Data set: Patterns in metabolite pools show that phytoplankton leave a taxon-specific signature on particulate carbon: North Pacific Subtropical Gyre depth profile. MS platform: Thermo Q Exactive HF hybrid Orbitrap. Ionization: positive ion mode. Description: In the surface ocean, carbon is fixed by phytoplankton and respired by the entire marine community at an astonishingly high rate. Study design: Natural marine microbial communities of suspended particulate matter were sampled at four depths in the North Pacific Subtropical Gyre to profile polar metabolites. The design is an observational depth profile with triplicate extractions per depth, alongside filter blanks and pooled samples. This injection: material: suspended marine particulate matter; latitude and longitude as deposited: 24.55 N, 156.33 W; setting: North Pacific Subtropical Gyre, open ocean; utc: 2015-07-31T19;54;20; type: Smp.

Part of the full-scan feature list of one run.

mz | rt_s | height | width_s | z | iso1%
208.635 | 54 | 3.2e5 | 2 | - | -
133.099 | 54 | 2.8e5 | 2 | - | -
370.053 | 54 | 2.7e5 | 2 | - | -
354.058 | 54 | 2.6e5 | 1 | - | -
511.241 | 54 | 1.6e5 | 1 | - | -
230.150 | 54 | 1.4e5 | 3 | - | -
244.130 | 54 | 1.2e5 | 2 | - | -
232.141 | 54 | 1.1e5 | 1 | - | -
223.640 | 54 | 1.1e5 | 3 | - | -
194.632 | 54 | 1.1e5 | 2 | - | -
201.627 | 54 | 9.5e4 | 2 | - | -
173.045 | 54 | 9.3e4 | 3 | - | -
140.071 | 54 | 8.6e4 | 1 | - | -
223.142 | 54 | 8.5e4 | 2 | - | -
169.097 | 54 | 8.5e4 | 2 | - | -
144.138 | 54 | 7.3e4 | 2 | - | -
258.661 | 54 | 7.0e4 | 2 | - | -
181.126 | 54 | 6.4e4 | 2 | - | -
183.077 | 54 | 5.8e5 | 2 | - | -
345.046 | 54 | 4.1e5 | 1 | - | -
206.076 | 54 | 3.2e5 | 1 | - | -
182.118 | 54 | 3.0e5 | 2 | - | -
184.133 | 54 | 2.9e5 | 2 | - | -
317.135 | 54 | 2.9e5 | 2 | - | -
588.183 | 54 | 2.7e5 | 1 | 2 | 52
305.121 | 54 | 2.6e5 | 1 | - | -
669.210 | 54 | 2.2e5 | 2 | 2 | 70
130.050 | 54 | 2.2e5 | 2 | - | -
126.067 | 54 | 2.1e5 | 2 | - | -
367.028 | 54 | 1.8e5 | 1 | - | -
402.163 | 54 | 1.6e5 | 1 | - | -
97.029 | 54 | 1.2e5 | 4 | - | -
331.234 | 54 | 1.2e5 | 2 | - | -
216.645 | 54 | 1.2e5 | 2 | - | -
252.151 | 54 | 1.1e5 | 2 | - | -
237.146 | 54 | 1.0e5 | 2 | - | -
132.066 | 54 | 1.0e5 | 10 | - | -
201.639 | 54 | 9.8e4 | 2 | - | -
126.055 | 54 | 9.4e4 | 2 | - | -
138.091 | 54 | 7.8e4 | 1 | - | -
251.653 | 54 | 7.8e4 | 1 | - | -
245.155 | 54 | 7.7e4 | 2 | - | -
186.124 | 54 | 6.5e4 | 2 | - | -
273.666 | 54 | 6.1e4 | 1 | - | -
317.219 | 54 | 4.8e4 | 2 | - | -
202.180 | 55 | 5.9e5 | 2 | - | -
120.981 | 55 | 5.0e5 | 2 | - | -
258.145 | 55 | 4.7e5 | 2 | - | -
221.084 | 55 | 3.8e5 | 2 | - | -
111.045 | 55 | 3.2e5 | 2 | - | -
180.136 | 55 | 3.0e5 | 2 | - | -
113.024 | 55 | 2.9e5 | 1 | - | -
180.124 | 55 | 2.2e5 | 3 | - | -
204.160 | 55 | 2.0e5 | 2 | - | -
156.014 | 55 | 1.9e5 | 2 | - | -
137.059 | 55 | 1.8e5 | 2 | - | -
177.051 | 55 | 1.7e5 | 7 | - | -
188.121 | 55 | 1.5e5 | 2 | - | -
257.114 | 55 | 1.5e5 | 1 | - | -
195.129 | 55 | 1.4e5 | 3 | - | -
279.096 | 55 | 1.4e5 | 1 | - | -
127.033 | 55 | 1.4e5 | 2 | - | -
250.600 | 55 | 1.4e5 | 1 | - | -
750.237 | 55 | 1.3e5 | 2 | 2 | 80
148.028 | 55 | 1.3e5 | 8 | - | -
147.031 | 55 | 1.2e5 | 10 | - | -
159.011 | 55 | 1.1e5 | 4 | - | -
273.145 | 55 | 1.0e5 | 2 | - | -
287.136 | 55 | 1.0e5 | 2 | - | -
159.065 | 55 | 8.3e4 | 1 | - | -
244.153 | 55 | 8.3e4 | 3 | - | -
244.166 | 55 | 7.4e4 | 2 | - | -
273.156 | 55 | 7.3e4 | 1 | - | -
130.024 | 55 | 7.3e4 | 5 | - | -
229.032 | 55 | 6.1e4 | 1 | - | -
218.139 | 55 | 1.4e5 | 2 | - | -
147.595 | 55 | 1.2e5 | 2 | - | -
253.111 | 55 | 1.1e5 | 1 | - | -
230.139 | 55 | 9.1e4 | 3 | - | -
213.124 | 55 | 7.3e4 | 2 | - | -
119.036 | 55 | 6.4e4 | 7 | - | -
345.225 | 55 | 5.7e4 | 3 | - | -
260.161 | 55 | 3.3e5 | 4 | - | -
367.071 | 55 | 1.5e5 | 1 | - | -
186.099 | 55 | 9.3e4 | 1 | - | -
184.619 | 55 | 7.5e4 | 2 | - | -
222.116 | 55 | 7.4e4 | 2 | - | -
209.127 | 55 | 7.0e4 | 3 | - | -
241.155 | 55 | 6.7e4 | 5 | - | -
278.037 | 56 | 6.1e5 | 2 | - | -
325.089 | 56 | 5.6e5 | 1 | - | -
153.041 | 56 | 4.4e5 | 2 | - | -
151.097 | 56 | 4.2e5 | 2 | - | -
219.134 | 56 | 3.6e5 | 4 | - | -
220.032 | 56 | 3.4e5 | 2 | - | -
190.013 | 56 | 2.7e5 | 2 | - | -
270.959 | 56 | 2.5e5 | 2 | - | -
135.030 | 56 | 2.4e5 | 2 | - | -
237.637 | 56 | 2.1e5 | 2 | - | -
196.155 | 56 | 1.9e5 | 2 | - | -
